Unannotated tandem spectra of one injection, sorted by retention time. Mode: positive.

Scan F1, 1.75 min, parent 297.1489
strong (>30%): 239.235 257.247
medium (5-30%): 123.049 123.117 240.237 258.251 275.258 276.263 279.126
weak (<5%): 97.098 107.083 109.098 137.131 139.147 141.168 152.028 157.159 161.127 195.041 222.224 224.086 254.947 255.131 258.905 259.253 272.925 273.145 275.167

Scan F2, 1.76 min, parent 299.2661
strong (>30%): 239.237 257.246 297.141
medium (5-30%): 103.076 258.252 275.256
weak (<5%): 97.061 107.090 111.113 123.051 124.057 131.104 163.048 169.053 211.073 223.212 225.224 233.216 239.202 240.237 241.245 253.270 259.251 260.109 276.260 279.128 290.184 291.130

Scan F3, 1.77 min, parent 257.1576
strong (>30%): 103.074 111.081 128.109 129.064 130.051 147.076 173.150
medium (5-30%): 101.071 102.053 107.085 109.103 112.085 115.117 117.093 123.117 131.062 135.114 137.130 139.109 149.132 153.130 163.151 173.050 181.159 187.168 197.190 201.189 240.126

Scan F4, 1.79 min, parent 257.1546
strong (>30%): 103.074 111.081 129.067 130.050 131.106 147.076
medium (5-30%): 95.087 97.103 101.070 102.076 104.074 118.094 125.095 128.104 131.053 135.114 139.113 141.982 149.131 153.124 159.132 163.145 173.151 187.168 195.063 213.918 232.930 255.117

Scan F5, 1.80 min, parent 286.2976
strong (>30%): 103.075 109.101 111.078 187.170 205.127 210.190 220.193 223.150 243.233 247.240 267.260 268.137 269.139
medium (5-30%): 95.091 101.060 135.117 153.973 159.142 173.146 177.146 203.031 209.189 215.197 237.225 267.045 268.053 269.109 277.136

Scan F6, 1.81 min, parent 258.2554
strong (>30%): 103.075 111.080 130.050 147.075
medium (5-30%): 101.073 102.052 111.118 117.089 121.102 125.094 128.106 129.064 129.085 139.110 145.123 148.079 153.127 159.136 163.146 167.142 187.170 201.183 211.144 215.203 239.141 240.120 244.128 256.266

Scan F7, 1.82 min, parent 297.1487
strong (>30%): 257.246
medium (5-30%): 95.086 152.033 155.184 165.170 169.058 194.041 211.070 234.055 239.235 240.237 253.125 258.251 275.258 276.265 279.128 280.114
weak (<5%): 103.072 109.013 109.101 123.047 124.006 149.125 162.029 201.186 212.070 230.996 262.105

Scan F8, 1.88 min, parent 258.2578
strong (>30%): 103.074 111.080 117.091 129.065 130.050 147.077
medium (5-30%): 97.098 101.061 104.078 107.083 109.099 112.085 123.117 128.106 129.111 131.053 131.107 139.113 148.079 149.131 153.125 157.120 159.140 173.150 187.169 239.139 240.122 256.257

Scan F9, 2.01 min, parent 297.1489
strong (>30%): 169.058 257.247 279.132 280.114
medium (5-30%): 123.052 123.113 125.095 151.046 152.031 194.043 195.040 211.068 221.084 239.238 252.118 258.250 262.103 275.255
weak (<5%): 104.082 131.112 148.082 163.150 164.026 201.076 240.242 269.125 276.261 289.273

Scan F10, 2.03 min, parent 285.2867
strong (>30%): 103.075 121.102 123.117 125.097 149.130 173.152 177.151 187.172 209.191 215.196 265.254 266.258 283.144
medium (5-30%): 109.105 111.086 111.116 130.048 135.102 143.103 150.134 159.136 160.140 165.162 191.170 195.024 201.050 211.096 216.204

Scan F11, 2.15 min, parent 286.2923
strong (>30%): 95.086 97.100 101.060 103.076 105.076 107.085 108.087 117.088 120.995 121.099 125.096 130.052 131.108 135.117 137.129 145.126 149.133 153.127 159.135 163.149 167.171 187.167 209.189 215.199 216.125 222.159 243.227 265.255

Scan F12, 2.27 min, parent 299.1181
strong (>30%): 257.246
medium (5-30%): 103.077 109.100 110.068 123.040 123.124 128.043 129.127 145.122 151.039 165.062 170.073 173.153 177.056 177.167 185.080 208.074 214.046 223.051 234.992 239.238 253.261 257.084 258.250 259.067 260.074 267.081 275.255

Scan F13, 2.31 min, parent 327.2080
strong (>30%): 285.277 303.289
medium (5-30%): 95.085 109.099 111.115 115.075 123.117 133.091 137.131 138.145 149.093 149.132 153.155 162.067 169.198 195.177 205.171 221.223 267.268 283.892 286.278 287.286 291.116 298.105 304.299 313.125 319.948 325.156

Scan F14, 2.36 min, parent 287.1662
strong (>30%): 285.277
medium (5-30%): 107.083 111.079 130.049 147.083 149.134 153.124 173.154 275.058
weak (<5%): 103.076 109.100 129.067 135.120 167.140 180.047 187.164 201.186 215.200 225.971 229.000 244.116 245.132 247.010 253.140 267.985 269.148 271.014 271.159

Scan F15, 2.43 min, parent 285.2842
strong (>30%): 283.150
medium (5-30%): 99.116 101.059 109.102 111.084 111.117 117.092 125.098 127.109 130.048 132.086 135.114 139.112 149.133 159.141 163.151 167.145 181.207 191.175 201.183 206.065 211.104 215.201 216.201 223.200 247.238 277.142 283.112

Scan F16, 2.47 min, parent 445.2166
strong (>30%): 265.142
medium (5-30%): 145.097 159.084 175.078 187.113 199.104 217.122 235.142 247.132 266.145
weak (<5%): 117.072 127.116 129.073 132.063 133.064 143.085 146.079 155.087 161.094 166.073 196.098 248.132 248.171 264.130 286.188 330.055 442.163 443.174

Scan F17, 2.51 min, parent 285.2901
strong (>30%): 103.075 117.089 121.101 135.119 147.083 153.125 159.141 283.149
medium (5-30%): 89.060 112.084 116.067 117.057 123.114 125.095 125.131 126.100 127.149 131.102 143.093 145.120 177.162 178.999 205.181 215.203 229.215 243.227 265.175 271.233

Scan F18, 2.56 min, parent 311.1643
strong (>30%): 107.017 117.091 127.035 127.151 130.051 138.016 139.076 142.082 149.093 151.039 165.009 181.057 182.053 207.134 222.108 227.000 229.999 232.078 237.023 243.098 248.001 254.141 263.086 263.238 269.070 271.265 295.143 309.130

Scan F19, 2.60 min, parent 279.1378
strong (>30%): 169.058
medium (5-30%): 107.046 111.082 132.079 139.116 140.039 143.093 145.064 149.023 151.003 151.049 152.030 155.108 170.060 177.167 185.114 187.066 195.110 198.107 213.922 225.150 234.109 237.082 237.118 259.135 259.968 262.107

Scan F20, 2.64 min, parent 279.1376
strong (>30%): 151.048 169.058 262.104
medium (5-30%): 91.053 101.951 109.023 118.063 120.044 120.092 121.028 138.023 139.041 149.096 152.031 158.073 159.120 162.108 169.118 170.057 171.075 210.046 217.128 220.039 234.106 237.094 244.209 263.114 277.103

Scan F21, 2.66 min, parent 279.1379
strong (>30%): 152.031 169.059
medium (5-30%): 91.053 103.018 108.044 109.030 110.066 123.115 124.039 127.037 138.105 139.034 151.047 162.024 170.057 172.143 195.107 199.054 215.083 216.991 223.072 227.012 241.099 257.084 261.213 262.104 263.111 277.109

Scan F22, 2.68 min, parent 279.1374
strong (>30%): 152.030 169.058
medium (5-30%): 99.045 115.058 120.077 130.080 136.075 141.067 146.924 151.047 155.008 157.105 161.097 170.060 178.078 199.076 211.072 213.922 217.056 231.932 235.136 243.157 247.051 258.088 262.110 262.156 263.110 267.084

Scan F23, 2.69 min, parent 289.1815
strong (>30%): 130.050 147.076
medium (5-30%): 125.096 129.065 131.054 142.122 160.132 226.149 244.152 253.155 254.138 271.166 272.153
weak (<5%): 97.103 101.071 102.058 103.105 107.087 117.061 125.129 143.129 148.080 174.058 207.094 216.123 251.127 255.144 256.842

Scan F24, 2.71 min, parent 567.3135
strong (>30%): 279.130 311.155
medium (5-30%): 151.044 280.137 285.086 312.159 313.163 468.329 522.213 565.280
weak (<5%): 110.035 129.066 219.100 225.084 231.204 251.152 257.153 265.077 280.209 295.098 299.123 365.143 439.195 457.532 468.867 472.745 520.216 548.328

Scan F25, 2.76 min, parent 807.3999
strong (>30%): 269.117 287.127 551.237
medium (5-30%): 111.084 124.003 129.066 147.073 150.061 175.125 214.038 234.078 251.108 252.086 252.114 257.150 270.091 270.119 279.130 288.120 315.060 319.133 337.139 397.174 445.656 552.242 553.244 559.253 563.162

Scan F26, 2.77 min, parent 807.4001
strong (>30%): 551.238
medium (5-30%): 123.999 184.059 246.099 251.105 269.117 279.135 287.128 288.132 295.100 337.141 423.159 549.190 552.237 553.249 555.237
weak (<5%): 97.990 111.083 143.022 228.090 252.090 253.100 270.097 270.122 301.111 378.197 423.674 597.217

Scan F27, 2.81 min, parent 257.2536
strong (>30%): 111.081 129.066
medium (5-30%): 97.104 101.069 103.074 109.067 111.118 112.083 117.089 121.100 128.107 130.049 130.070 133.081 139.113 147.074 159.140 163.147 166.096 167.151 177.164 179.109 199.163 201.184 232.142 237.235 239.088 253.093

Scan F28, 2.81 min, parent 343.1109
strong (>30%): 163.075 181.049
medium (5-30%): 95.050 97.067 103.076 105.034 106.036 109.028 131.053 137.064 138.063 140.045 149.052 163.036 164.077 182.052 199.058 213.796 237.100 269.134 286.040 294.218 324.269 325.095 327.089 340.177 340.272 341.183

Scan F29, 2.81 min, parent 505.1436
strong (>30%): 118.076 136.119 179.096 191.140 195.166 208.068 209.153 265.138 267.158 276.097 312.064 329.139 341.057 343.098 349.190 362.666 393.091 490.212 496.190 502.124 503.100

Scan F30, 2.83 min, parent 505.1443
strong (>30%): 109.034 119.085 131.042 133.107 134.955 135.115 183.052 185.114 191.140 193.077 204.098 209.147 211.169 267.162 345.096 359.082 373.234 403.670 426.140 440.696 495.225

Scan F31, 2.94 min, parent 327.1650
strong (>30%): 285.278
medium (5-30%): 95.087 103.054 110.975 117.067 123.082 125.133 133.086 137.057 137.132 163.072 165.103 195.177 201.188 206.062 215.206 237.091 241.050 247.053 265.086 266.266 267.081 267.267 269.144 286.284 287.291 301.147 303.289

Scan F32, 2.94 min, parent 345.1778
strong (>30%): 137.059 185.114
medium (5-30%): 91.052 93.054 105.034 122.036 133.066 133.088 135.080 145.059 157.067 163.077 164.079 166.091 177.092 181.050 186.117 191.037 192.033 199.085 203.034 209.153 221.114 233.040 251.167 264.155 305.225 319.108

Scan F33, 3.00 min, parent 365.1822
strong (>30%): 130.049 151.110 162.022 169.121 179.048 185.154 201.091 217.085 236.138 312.134 330.138 348.144
medium (5-30%): 109.100 123.120 133.101 145.059 164.020 167.143 183.085 186.159 190.119 240.199 254.118 329.106 331.133 347.163 349.162 355.958

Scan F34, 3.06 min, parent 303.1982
strong (>30%): 129.065 130.049 139.111 147.076 267.159 268.155 285.179
medium (5-30%): 101.074 111.116 115.994 131.052 137.064 143.098 148.082 155.075 155.106 156.137 167.107 174.147 239.175 243.033 249.146 250.139 258.169 269.134 285.149 285.270 286.181

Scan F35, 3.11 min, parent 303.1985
strong (>30%): 129.065 130.050 139.112 147.076 285.181
medium (5-30%): 101.070 102.056 111.117 113.136 131.053 140.115 156.136 174.146 209.117 240.160 249.150 265.125 267.169 268.153 269.153 285.278 286.182
weak (<5%): 107.085 112.121 123.047 149.098 194.152 245.137

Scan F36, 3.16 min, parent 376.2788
strong (>30%): 145.048 374.253
medium (5-30%): 171.139 179.072 201.058 258.115 299.188 343.190

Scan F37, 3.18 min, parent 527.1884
strong (>30%): 181.050
medium (5-30%): 153.054 171.062 181.080 182.050 185.079 199.058 215.063 325.089 343.100 344.102 345.101 388.183 441.807 486.845
weak (<5%): 107.052 109.065 110.037 125.028 143.091 147.044 154.818 161.112 184.069 209.101 210.060 241.068 269.119

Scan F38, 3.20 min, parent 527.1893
strong (>30%): 181.050
medium (5-30%): 97.028 110.037 125.061 138.029 139.041 140.047 153.054 154.056 182.055 185.080 199.060 200.066 269.246 275.087 283.272 285.079 319.216 325.093 327.100 343.100 344.104 397.102 422.082 440.667 469.069 518.852 525.200

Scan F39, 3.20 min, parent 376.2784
strong (>30%): 374.254
medium (5-30%): 144.103 172.143 297.172 312.278
weak (<5%): 94.077 95.087 109.102 145.047 199.166 201.188 204.072 213.157 298.173 299.191 328.263 333.187 336.957 344.122 367.681

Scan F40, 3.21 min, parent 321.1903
strong (>30%): 162.022 304.160
medium (5-30%): 109.102 116.018 119.081 130.048 144.012 163.023 179.045 181.049 185.111 213.166 238.062 249.185 257.113 295.054 300.271 319.152 319.237
weak (<5%): 113.041 148.053 153.057 160.011 199.115 233.112 260.157 278.179 305.153

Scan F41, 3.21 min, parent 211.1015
strong (>30%): 105.034 149.060
medium (5-30%): 105.074 106.034 109.102 139.057 150.061 167.112 175.030 184.092

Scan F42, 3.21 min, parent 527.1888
strong (>30%): 181.049
medium (5-30%): 125.059 140.045 147.049 153.054 154.058 182.051 185.081 199.059 275.093 325.088 326.096 343.102
weak (<5%): 103.042 123.049 138.030 142.048 186.089 197.073 204.118 221.084 225.162 228.098 237.091 301.091 315.119 344.105 396.156

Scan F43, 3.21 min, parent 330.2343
strong (>30%): 145.050 149.059 246.083
medium (5-30%): 97.067 105.031 147.032 168.057 169.122 170.126 181.051 182.069 211.165 213.108 215.112 254.090 260.019 271.156 281.080 284.093 286.280 292.080 301.081 312.130 324.219

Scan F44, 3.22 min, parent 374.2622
strong (>30%): 97.064 105.072 110.035 125.024 135.116 149.134 150.061 171.136 196.122 199.165 284.193 293.257 297.171 313.079 315.190 322.071 340.250 345.027 356.234 360.192
medium (5-30%): 109.098 123.115 143.091 149.059 159.069 162.024 273.188 359.161

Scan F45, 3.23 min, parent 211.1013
strong (>30%): 105.033 149.059
medium (5-30%): 106.037 150.061
weak (<5%): 135.080 136.112 163.112 191.066 197.095

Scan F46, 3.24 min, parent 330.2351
strong (>30%): 144.103 149.059 169.121 170.125 271.153
medium (5-30%): 101.026 141.129 143.093 146.076 162.022 175.059 185.062 187.131 214.070 233.082 247.085 248.051 250.059 253.077 254.055 272.156 274.059 274.178 286.288 287.277 304.069 310.292 317.269

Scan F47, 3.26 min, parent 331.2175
strong (>30%): 105.033 121.100 131.057 141.127 149.058 150.058 158.045 162.027 169.120 175.138 181.067 184.127 193.157 199.149 202.109 207.074 211.121 242.023 257.247 271.153 275.160 277.175 281.108 295.190 297.161 311.217 314.174 316.098

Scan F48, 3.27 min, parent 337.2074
strong (>30%): 179.051 179.176 193.088 209.121 221.087 225.123 238.998 252.060 277.178 293.257 304.010 315.102 323.274 335.180 335.288
medium (5-30%): 335.113

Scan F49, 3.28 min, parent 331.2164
strong (>30%): 105.035 149.059
medium (5-30%): 100.077 109.104 123.040 124.087 126.044 129.967 133.063 135.117 151.054 151.075 165.057 182.131 187.111 190.099 193.066 219.173 229.993 241.084 252.192 287.131 288.118 300.933 306.998 313.913 323.267 329.176

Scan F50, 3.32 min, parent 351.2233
strong (>30%): 99.043 117.069 165.019 177.164 192.070 193.127 231.122 235.095 265.128 291.163 294.071 299.135 315.197 327.111 328.378 330.926 332.200 333.180 340.272 344.864 349.156 349.200

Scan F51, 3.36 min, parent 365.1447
strong (>30%): 165.091 187.023 234.140 243.094 250.069 251.124 253.197 254.062 258.102 265.870 279.152 289.689 293.121 309.155 346.968 347.172 363.168
medium (5-30%): 184.072 202.103 322.100 363.225

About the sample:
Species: Homo sapiens
Instrument: maXis
Study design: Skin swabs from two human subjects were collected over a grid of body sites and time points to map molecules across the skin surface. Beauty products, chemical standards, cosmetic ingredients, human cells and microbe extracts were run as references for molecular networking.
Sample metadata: material: skin swab
Title: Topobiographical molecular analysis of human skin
